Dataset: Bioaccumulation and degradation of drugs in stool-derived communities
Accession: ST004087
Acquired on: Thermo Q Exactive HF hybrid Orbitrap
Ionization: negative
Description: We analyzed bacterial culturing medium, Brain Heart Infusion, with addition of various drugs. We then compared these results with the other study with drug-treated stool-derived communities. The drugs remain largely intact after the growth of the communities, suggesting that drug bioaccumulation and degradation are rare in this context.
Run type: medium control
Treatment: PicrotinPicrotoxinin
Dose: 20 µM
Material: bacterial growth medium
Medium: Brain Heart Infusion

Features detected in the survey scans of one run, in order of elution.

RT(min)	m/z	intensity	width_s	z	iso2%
2.66	144.030	5.0e5	3	-	-
2.66	112.011	4.9e5	6	-	-
2.66	314.100	4.8e5	3	-	-
2.66	171.040	3.9e5	2	-	-
2.66	310.097	3.7e5	4	-	-
2.66	71.013	3.5e5	4	-	-
2.66	215.115	3.5e5	2	-	-
2.66	218.103	3.4e5	3	-	-
2.66	219.051	3.2e5	2	-	-
2.66	89.780	3.2e5	2	-	-
2.66	473.226	3.1e5	3	-	-
2.66	367.106	3.1e5	2	-	-
2.66	245.042	3.0e5	4	-	-
2.66	207.051	2.5e5	5	-	-
2.66	276.073	2.5e5	6	-	-
2.66	272.089	2.5e5	4	-	-
2.66	401.204	2.4e5	2	-	-
2.66	245.182	2.1e5	2	-	-
2.66	341.183	1.9e5	8	-	-
2.66	490.166	1.8e5	3	-	-
2.66	472.242	1.8e5	8	-	-
2.66	221.066	1.7e5	3	-	-
2.66	287.088	1.5e5	5	-	-
2.66	144.045	1.3e5	8	-	-
2.67	230.067	1.5e6	2	-	-
2.67	360.178	1.4e6	3	-	-
2.67	316.115	1.4e6	2	-	-
2.67	227.104	1.2e6	3	-	-
2.67	279.099	1.2e6	2	-	-
2.67	278.125	1.1e6	4	1	-
2.67	410.131	9.6e5	2	-	-
2.67	626.299	9.1e5	2	1	-
2.67	329.183	7.8e5	2	-	-
2.67	262.087	7.8e5	2	-	-
2.67	130.050	6.9e5	3	-	-
2.67	458.189	6.8e5	2	-	-
2.67	196.073	6.6e5	2	-	-
2.67	284.045	5.3e5	2	-	-
2.67	338.136	4.6e5	2	-	-
2.67	371.267	4.5e5	4	-	-
2.67	178.384	4.1e5	2	-	-
2.67	431.215	4.0e5	3	-	-
2.67	454.205	4.0e5	3	-	-
2.67	333.016	3.5e5	2	-	-
2.67	417.200	3.4e5	10	-	-
2.67	232.932	3.4e5	6	-	-
2.67	443.215	3.4e5	4	-	-
2.67	440.081	3.4e5	2	-	-
2.67	243.018	3.3e5	3	-	-
2.67	234.062	3.1e5	4	-	-
2.67	245.121	3.0e5	4	-	-
2.67	261.979	2.9e5	3	-	-
2.67	166.017	2.9e5	3	-	-
2.67	275.089	2.7e5	6	-	-
2.67	89.781	2.6e5	2	-	-
2.67	202.035	2.5e5	4	-	-
2.67	233.971	2.3e5	2	-	-
2.67	73.028	2.0e5	3	-	-
2.67	376.137	2.0e5	4	-	-
2.67	92.006	1.9e5	6	-	-
2.67	110.987	1.9e5	5	-	-
2.67	398.204	1.8e5	5	-	-
2.67	225.007	1.8e5	5	-	-
2.67	300.084	1.7e5	5	-	-
2.67	429.162	1.7e5	3	-	-
2.67	486.257	1.7e5	4	-	-
2.67	260.078	1.6e5	3	-	-
2.67	538.215	1.5e5	3	-	-
2.68	345.104	1.5e6	2	-	-
2.68	504.148	1.4e6	2	-	-
2.68	525.231	1.4e6	2	-	-
2.68	424.194	1.2e6	3	1	-
2.68	470.152	8.3e5	2	-	-
2.68	330.077	8.3e5	3	-	-
2.68	560.240	7.1e5	3	-	-
2.68	498.231	7.1e5	3	-	-
2.68	284.137	7.0e5	2	-	-
2.68	522.231	6.7e5	2	-	-
2.68	205.035	6.6e5	6	-	-
2.68	155.046	6.0e5	2	-	-
2.68	399.189	5.7e5	2	-	-
2.68	484.216	5.4e5	1	-	-
2.68	446.142	5.1e5	2	-	-
2.68	191.002	4.7e5	5	-	-
2.68	283.152	4.2e5	2	-	-
2.68	131.045	4.0e5	2	-	-
2.68	298.070	3.8e5	2	-	-
2.68	573.269	3.2e5	3	-	-
2.68	261.088	3.1e5	2	-	-
2.68	272.078	3.0e5	2	-	-
2.68	410.178	2.9e5	2	-	-
2.68	306.113	2.2e5	3	-	-
2.68	111.030	1.7e5	8	-	-
2.68	456.247	1.6e5	3	-	-
2.68	133.042	1.5e5	6	-	-
2.69	544.263	7.3e5	2	-	-
2.69	191.055	6.4e5	3	-	-
2.69	358.125	4.9e5	3	-	-
2.69	744.341	2.9e5	2	-	-
2.69	490.252	2.3e5	2	-	-
